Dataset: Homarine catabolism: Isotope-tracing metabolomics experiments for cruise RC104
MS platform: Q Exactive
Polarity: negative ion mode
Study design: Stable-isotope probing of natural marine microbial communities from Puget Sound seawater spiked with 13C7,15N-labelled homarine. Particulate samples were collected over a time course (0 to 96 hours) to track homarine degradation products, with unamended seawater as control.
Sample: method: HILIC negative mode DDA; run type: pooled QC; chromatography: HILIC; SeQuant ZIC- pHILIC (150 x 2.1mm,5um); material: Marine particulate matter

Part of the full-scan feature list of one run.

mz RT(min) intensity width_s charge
209.9483 0.06 6.6e4 6 -
96.9611 0.13 3.7e4 17 -
169.9278 0.15 5.3e4 28 -
157.0109 0.17 1.3e4 14 -
125.8989 0.19 1.7e4 10 -
355.1870 0.25 1.2e4 13 -
76.0027 0.30 1.9e4 6 -
115.0137 0.30 1.9e4 9 -
121.0282 0.30 1.7e4 9 -
128.0341 0.30 1.4e4 6 -
76.9867 0.32 4.3e4 7 -
61.0045 0.34 1.3e4 13 -
61.0168 0.36 8.0e4 8 -
294.8824 0.38 1.4e4 12 -
117.0189 0.38 1.4e4 27 -
212.3618 0.38 1.3e4 17 -
160.0142 0.40 1.4e4 34 -
228.9104 0.43 1.5e4 17 -
211.2790 0.45 5.3e4 47 -
97.0394 0.50 9.9e4 8 -
149.0458 0.50 9.1e4 7 -
162.0662 0.50 8.0e4 12 -
175.0616 0.50 8.0e4 9 -
63.9913 0.50 7.9e4 6 -
134.0712 0.50 7.9e4 12 -
135.0664 0.50 7.3e4 8 -
121.0395 0.50 7.1e4 8 -
160.0619 0.50 7.0e4 7 -
177.0773 0.50 6.5e4 10 -
84.0190 0.50 6.0e4 6 -
202.0728 0.50 6.0e4 9 -
113.0344 0.50 5.7e4 7 -
94.0034 0.50 5.6e4 9 -
137.0345 0.50 5.2e4 8 -
187.0617 0.50 5.2e4 11 -
140.0455 0.50 5.0e4 7 -
161.0459 0.50 5.0e4 6 -
189.0774 0.50 4.6e4 12 -
148.0617 0.50 4.5e4 9 -
173.0460 0.50 4.4e4 9 -
135.0552 0.50 4.3e4 12 -
135.0301 0.50 4.3e4 7 -
116.0242 0.50 4.3e4 12 -
150.0298 0.50 4.2e4 7 -
216.0884 0.50 4.2e4 8 -
151.0615 0.50 4.2e4 9 -
198.0779 0.50 4.0e4 12 -
138.0298 0.50 3.9e4 7 -
152.0455 0.50 3.7e4 17 -
110.0428 0.50 3.5e4 12 -
110.0235 0.50 3.5e4 5 -
137.0458 0.50 3.5e4 12 -
104.0241 0.50 3.5e4 6 -
166.0613 0.50 3.4e4 10 -
225.0887 0.50 3.3e4 18 -
98.0347 0.50 3.2e4 7 -
109.0507 0.50 3.2e4 9 -
133.0396 0.50 3.0e4 21 -
94.0285 0.50 2.9e4 8 -
123.0664 0.50 2.9e4 14 -
139.0502 0.50 2.8e4 10 -
120.0191 0.50 2.8e4 21 -
151.0503 0.50 2.7e4 6 -
158.0462 0.50 2.6e4 21 -
112.0391 0.50 2.5e4 12 -
185.0824 0.50 2.5e4 26 -
146.0461 0.50 2.4e4 11 -
149.0822 0.50 2.3e4 9 -
62.9841 0.50 2.2e4 11 -
178.0614 0.50 2.1e4 9 -
141.0658 0.50 1.9e4 12 -
188.0569 0.50 1.9e4 16 -
154.0611 0.50 1.9e4 16 -
204.0882 0.50 1.9e4 26 -
117.0194 0.50 1.8e4 13 -
191.0930 0.50 1.8e4 9 -
93.0445 0.50 1.8e4 9 -
230.1042 0.50 1.7e4 12 -
99.0551 0.50 1.6e4 10 -
114.9350 0.50 1.6e4 10 -
137.0709 0.50 1.6e4 20 -
228.0884 0.50 1.5e4 9 -
116.0340 0.50 1.4e4 18 -
132.0293 0.50 1.3e4 13 -
79.0288 0.50 1.3e4 14 -
87.0074 0.50 1.3e4 26 -
199.0729 0.50 1.3e4 22 -
87.0183 0.50 1.2e4 7 -
142.0400 0.52 1.2e4 13 -
183.0668 0.54 2.0e4 20 -
158.0714 0.54 1.7e4 20 -
176.0569 0.54 1.5e4 9 -
173.0824 0.56 4.5e4 12 -
161.0823 0.56 3.6e4 18 -
211.0664 0.56 1.6e4 33 -
134.0586 0.56 1.3e4 18 -
61.0178 0.58 5.3e4 8 -
137.0538 0.58 1.2e4 9 -
61.0358 0.60 4.4e4 10 -
211.7863 0.60 1.7e4 99 -
121.0588 0.60 1.2e4 16 -
166.9565 0.65 5.6e4 103 -
121.0282 0.65 1.9e4 26 -
143.9145 0.65 1.7e4 36 -
98.9325 0.65 1.5e4 16 -
94.9641 0.67 4.7e4 57 -
350.8698 0.67 1.5e4 52 -
228.9103 0.67 1.3e4 23 -
171.0666 0.71 6.5e4 8 -
312.0109 0.71 1.3e4 36 -
141.0003 0.73 7.5e4 23 -
244.9054 0.75 3.3e4 43 -
312.9014 0.75 1.4e4 43 -
144.9743 0.81 5.2e4 122 -
61.0360 0.81 3.4e4 16 -
334.8959 0.81 2.8e4 57 -
211.9115 0.81 2.4e4 27 -
236.1244 0.81 2.0e4 122 -
141.0001 0.84 7.6e4 7 -
212.0174 0.84 4.0e4 33 -
121.0282 0.84 2.2e4 10 -
61.1150 0.86 8.4e4 11 -
80.0104 0.86 7.7e4 139 -
228.0694 0.89 1.8e4 58 -
273.9167 0.89 1.4e4 43 -
204.9124 0.91 4.7e4 92 -
69.0081 0.92 1.8e4 15 -
150.0298 0.92 1.3e4 16 -
157.0510 0.94 7.9e4 5 -
147.0665 0.94 7.3e4 4 -
171.0667 0.94 6.9e4 8 -
122.0347 0.94 5.6e4 8 -
119.0602 0.94 3.8e4 6 -
93.0081 0.94 3.7e4 13 -
89.0132 0.94 2.8e4 7 -
225.0886 0.94 2.2e4 6 -
160.0506 0.94 2.2e4 9 -
202.0727 0.94 2.2e4 24 -
158.0462 0.94 2.1e4 9 -
117.0194 0.94 1.9e4 14 -
76.9900 0.94 1.7e4 18 -
184.0621 0.94 1.6e4 25 -
122.0712 0.94 1.4e4 7 -
96.9104 0.94 1.3e4 7 -
294.9033 0.97 4.4e4 60 -
212.0176 0.97 4.0e4 22 -
160.9532 0.97 1.4e4 49 -
228.9314 0.99 1.0e5 76 -
75.9933 0.99 1.6e4 45 -
211.2780 1.03 5.1e4 5 -
164.0343 1.03 1.2e4 59 -
124.0004 1.05 1.5e4 101 -
212.1314 1.08 3.9e4 39 -
212.0271 1.08 1.3e4 12 -
212.0187 1.10 3.0e4 10 -
400.8674 1.10 2.3e4 46 -
95.9844 1.10 1.6e4 60 -
61.1150 1.14 8.6e4 5 -
211.2790 1.14 4.8e4 19 -
90.0084 1.14 3.4e4 8 -
116.0241 1.14 2.7e4 9 -
133.0396 1.14 1.9e4 10 -
133.0590 1.14 1.8e4 26 -
140.0454 1.14 1.5e4 35 -
174.0776 1.14 1.5e4 17 -
160.9534 1.16 1.2e4 12 -
141.0003 1.18 6.7e4 17 -
310.8774 1.18 2.1e4 62 -
61.0023 1.18 1.5e4 13 -
61.0256 1.18 1.3e4 29 -
157.0105 1.18 1.2e4 12 -
61.0361 1.23 4.3e4 17 -
63.9913 1.23 1.8e4 29 -
117.0908 1.23 1.3e4 31 -
118.9408 1.23 1.3e4 126 -
128.0341 1.23 1.3e4 35 -
121.0282 1.27 2.2e4 20 -
125.8984 1.27 1.3e4 17 -
124.0504 1.29 5.0e4 21 -
186.0777 1.29 4.1e4 10 -
144.0557 1.29 3.4e4 15 -
172.0619 1.29 2.2e4 21 -
362.9695 1.29 1.7e4 15 -
150.0299 1.29 1.5e4 25 -
297.1528 1.29 1.3e4 51 -
164.0456 1.29 1.3e4 23 -
116.0340 1.29 1.3e4 18 -
183.0668 1.29 1.2e4 17 -
76.9868 1.31 2.6e4 11 -
162.0776 1.31 2.1e4 12 -
312.0109 1.31 1.4e4 30 -
300.9386 1.31 1.3e4 11 -
351.0445 1.33 9.5e4 17 1
429.0725 1.33 1.7e4 16 -
61.0166 1.35 6.0e4 20 -
94.0034 1.35 1.5e4 14 -
401.0271 1.35 1.4e4 17 -
61.0045 1.35 1.3e4 42 -
301.0477 1.38 9.4e4 15 1
315.0635 1.38 5.5e4 13 -
365.0600 1.38 4.4e4 17 -
445.2108 1.38 2.4e4 14 -
312.9724 1.38 1.6e4 11 -
211.0665 1.38 1.5e4 27 -
212.3617 1.38 1.3e4 14 -
268.9827 1.38 1.2e4 15 -
287.0322 1.40 4.7e4 11 -
387.1691 1.40 3.6e4 16 -
353.0095 1.40 1.6e4 21 -
299.9460 1.40 1.6e4 9 -
415.0567 1.40 1.5e4 20 -
61.1149 1.42 8.2e4 7 -
287.1650 1.42 2.1e4 24 -
251.0508 1.42 1.9e4 13 -
212.2363 1.42 1.8e4 35 -
305.0816 1.42 1.6e4 21 -
331.0584 1.42 1.3e4 18 -
293.1756 1.44 7.9e4 77 -
247.1700 1.44 6.5e4 20 1
61.0169 1.44 5.9e4 13 -
317.2119 1.47 4.9e4 20 -
269.2121 1.47 3.1e4 21 -
236.0956 1.47 2.5e4 18 -
84.0271 1.47 1.6e4 52 -
379.0758 1.47 1.5e4 15 -
249.1857 1.47 1.2e4 9 -
121.0281 1.49 1.9e4 6 -
92.0322 1.49 1.6e4 9 -
291.1964 1.51 8.7e4 17 1
267.1963 1.51 5.0e4 21 -
331.1913 1.51 4.6e4 24 1
261.1494 1.51 3.7e4 22 -
329.1272 1.51 3.3e4 13 -
185.1539 1.51 2.2e4 24 -
203.0131 1.51 2.1e4 6 -
61.0140 1.51 1.8e4 20 -
127.0501 1.51 1.8e4 36 -
375.2174 1.51 1.5e4 26 -
309.2070 1.54 2.1e4 22 -
249.1493 1.54 2.0e4 17 -
359.2226 1.54 1.8e4 22 -
247.1335 1.54 1.3e4 13 -
305.1755 1.56 7.1e4 22 -
265.1807 1.56 5.0e4 18 -
162.9814 1.56 4.2e4 9 -
197.1539 1.56 1.9e4 17 -
119.0102 1.56 1.6e4 17 -
96.9105 1.56 1.4e4 13 -
84.0191 1.56 1.3e4 13 -
248.9729 1.58 2.0e4 43 -
401.0873 1.58 1.9e4 12 -
294.1790 1.58 1.8e4 36 -
61.0027 1.58 1.4e4 27 -
347.1861 1.60 3.9e4 28 -
283.1912 1.60 3.6e4 14 -
225.1126 1.60 2.5e4 13 -
303.1598 1.60 1.7e4 24 -
329.1756 1.60 1.5e4 33 -
317.0425 1.60 1.5e4 16 -
107.0367 1.60 1.4e4 36 -
279.1599 1.62 7.9e4 29 1
349.2018 1.62 7.8e4 21 -
307.1913 1.62 7.1e4 22 -
165.0399 1.62 5.0e4 21 -
173.1174 1.62 4.9e4 14 -
212.1323 1.62 4.2e4 20 -
281.1757 1.62 3.4e4 16 -
249.0319 1.62 2.7e4 17 -
187.1331 1.62 1.8e4 18 -
253.1442 1.62 1.7e4 20 -
207.0659 1.62 1.7e4 12 -
299.1859 1.62 1.6e4 8 -
505.2287 1.62 1.4e4 10 -
197.0812 1.62 1.4e4 6 -
165.0911 1.64 5.4e4 18 -
206.0777 1.64 5.3e4 18 -
199.0969 1.64 2.9e4 36 -
173.0046 1.64 2.8e4 10 -
377.2331 1.64 2.3e4 20 -
293.1393 1.64 1.7e4 21 -
319.1547 1.64 1.6e4 21 -
199.0427 1.64 1.6e4 12 -
265.1572 1.64 1.6e4 59 -
76.9901 1.64 1.3e4 18 -
122.0711 1.64 1.3e4 32 -
405.1759 1.66 2.0e4 9 -
173.0460 1.66 1.9e4 9 -
306.1789 1.66 1.7e4 17 -
345.1704 1.66 1.6e4 25 -
179.0704 1.66 1.6e4 32 -
162.0775 1.66 1.5e4 28 -
187.0616 1.66 1.5e4 29 -
61.1150 1.68 9.8e4 21 -
61.0168 1.68 4.1e4 6 -
177.0912 1.68 3.4e4 25 -
235.1336 1.68 1.8e4 29 -
212.0547 1.71 8.8e4 14 -
61.0358 1.71 3.6e4 13 -
279.1235 1.71 1.7e4 36 -
211.2793 1.73 4.9e4 16 -
153.0911 1.73 3.3e4 25 -
363.1810 1.73 2.6e4 27 -
147.0833 1.73 2.5e4 6 -
121.0282 1.73 2.4e4 12 -
285.2068 1.73 1.8e4 12 -
459.1869 1.73 1.8e4 20 -
61.0255 1.73 1.7e4 24 -
271.0857 1.73 1.6e4 18 -
173.0222 1.75 3.3e4 14 -
352.2208 1.75 2.9e4 24 -
207.1021 1.75 2.6e4 18 -
221.1177 1.75 2.0e4 14 -
117.0545 1.75 1.3e4 22 -
75.9933 1.75 1.2e4 18 -
277.1443 1.78 3.5e4 33 -
193.0699 1.78 2.9e4 8 -
321.1705 1.78 2.7e4 30 -
350.2050 1.78 2.1e4 29 -
201.1124 1.78 1.9e4 20 -
126.9038 1.78 1.2e4 32 -
391.2122 1.78 1.2e4 9 -
365.1965 1.79 4.4e4 40 1
179.0341 1.79 3.9e4 15 -
228.0694 1.79 2.0e4 15 -
151.0754 1.79 1.6e4 34 -
265.1443 1.79 1.4e4 20 -
187.0968 1.79 1.3e4 16 -
153.0217 1.82 1.9e4 11 -
371.1344 1.82 1.4e4 16 -
223.1335 1.84 4.0e4 15 -
212.0174 1.84 3.8e4 16 -
195.1020 1.84 2.6e4 16 -
185.1175 1.84 2.5e4 16 -
159.0837 1.84 2.4e4 27 -
225.0069 1.84 2.4e4 18 -
221.0814 1.84 2.3e4 24 -
165.0184 1.84 2.2e4 9 -
76.9867 1.84 2.0e4 11 -
141.0910 1.84 2.0e4 19 -
327.2175 1.84 1.5e4 15 -
435.1866 1.84 1.3e4 13 -
152.0455 1.84 1.3e4 32 -
159.0253 1.84 1.3e4 8 -
222.0908 1.86 4.9e4 17 -
211.2782 1.86 4.2e4 12 -
159.0065 1.86 3.6e4 13 -
295.1547 1.86 2.7e4 32 -
505.1924 1.86 2.2e4 18 -
139.0753 1.86 2.1e4 17 -
155.1067 1.86 1.8e4 17 -
138.0298 1.86 1.5e4 12 -
375.1656 1.86 1.5e4 19 -
197.0810 1.89 5.5e4 26 -
243.1709 1.89 4.2e4 17 -
277.1554 1.89 2.6e4 19 -
125.8991 1.89 2.2e4 68 -
225.0761 1.89 2.0e4 47 -
212.1230 1.89 1.6e4 29 -
157.0100 1.89 1.3e4 20 -
213.1599 1.90 1.8e4 20 -
253.1078 1.90 1.7e4 27 -
199.1332 1.93 2.0e4 30 -
337.1653 1.93 1.6e4 52 -
288.9973 1.93 1.5e4 11 -
61.0204 1.93 1.3e4 15 -
141.0003 1.95 6.8e4 36 -
61.0165 1.95 6.5e4 5 -
61.0361 1.95 4.0e4 15 -
112.9843 1.95 3.6e4 8 -
324.1895 1.95 1.5e4 15 -
115.0500 1.95 1.5e4 31 -
121.0647 1.95 1.3e4 37 -
213.9631 1.97 5.6e4 27 -
107.9328 1.97 1.7e4 9 -
239.1283 1.97 1.5e4 27 -
201.1489 1.97 1.4e4 19 -
183.0112 1.99 9.3e4 7 -
228.0911 1.99 3.8e4 15 2
145.0859 1.99 3.3e4 14 -
137.0597 1.99 2.8e4 20 -
147.0836 1.99 2.8e4 20 -
125.8981 1.99 1.9e4 77 -
212.0254 1.99 1.4e4 44 -
327.2287 1.99 1.3e4 16 -
61.1149 2.02 6.1e4 9 -
325.2017 2.02 5.5e4 19 1
329.1238 2.02 3.9e4 18 -
187.0226 2.02 3.8e4 5 -
181.0861 2.02 2.6e4 15 -
209.1176 2.02 2.1e4 33 -
134.8638 2.02 1.6e4 59 -
123.0439 2.02 1.5e4 10 -
134.8642 2.02 1.3e4 20 -
227.0920 2.04 6.6e4 20 1
323.1860 2.04 5.2e4 26 -
123.9008 2.04 5.0e4 81 -
127.0388 2.04 1.3e4 32 -
172.1051 2.04 1.3e4 21 -
61.0167 2.06 4.9e4 7 -
83.0489 2.06 4.6e4 11 -
